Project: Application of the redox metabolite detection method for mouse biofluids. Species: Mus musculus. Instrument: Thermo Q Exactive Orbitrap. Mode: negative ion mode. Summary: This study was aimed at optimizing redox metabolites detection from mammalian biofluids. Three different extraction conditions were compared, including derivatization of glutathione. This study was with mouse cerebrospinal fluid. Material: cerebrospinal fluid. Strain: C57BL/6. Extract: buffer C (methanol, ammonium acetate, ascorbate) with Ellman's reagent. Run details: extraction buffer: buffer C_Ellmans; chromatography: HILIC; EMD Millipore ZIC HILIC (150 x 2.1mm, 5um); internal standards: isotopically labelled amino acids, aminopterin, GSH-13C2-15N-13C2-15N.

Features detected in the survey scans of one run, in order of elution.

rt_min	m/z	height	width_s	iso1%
3.48	306.969	1.3e5	4	-
3.50	395.050	7.0e4	6	-
3.51	261.960	1.0e6	20	11
3.51	426.980	5.7e5	17	-
3.51	155.993	5.6e5	6	-
3.51	257.952	3.3e5	6	-
3.51	428.905	1.9e5	7	-
3.51	267.235	1.2e5	6	-
3.53	395.010	1.1e6	4	-
3.53	257.958	1.0e6	3	-
3.53	426.987	6.0e5	6	-
3.53	394.919	5.7e5	3	-
3.53	152.977	4.8e5	6	-
3.53	229.951	2.8e5	6	-
3.53	127.968	2.5e5	15	-
3.53	144.960	2.4e5	15	-
3.53	111.987	2.1e5	16	-
3.53	231.956	2.1e5	9	-
3.55	531.947	9.8e4	10	-
3.56	155.964	6.0e5	16	-
3.56	113.961	5.1e5	15	-
3.56	108.976	4.3e5	18	-
3.56	384.946	3.0e5	16	-
3.56	294.970	1.5e5	6	-
3.58	127.972	9.1e5	19	-
3.58	824.917	7.1e5	9	-
3.58	416.950	6.9e5	15	-
3.58	311.171	6.1e5	7	-
3.58	164.019	4.0e5	12	-
3.58	186.966	3.9e5	6	-
3.58	426.894	3.6e5	5	-
3.58	151.995	3.3e5	7	-
3.58	259.004	3.2e5	8	-
3.58	394.757	3.0e5	4	-
3.58	661.126	2.9e5	6	-
3.58	396.005	2.5e5	4	-
3.58	308.963	1.8e5	4	-
3.61	259.966	8.5e5	4	-
3.61	306.969	7.5e5	6	-
3.61	395.944	7.3e5	4	-
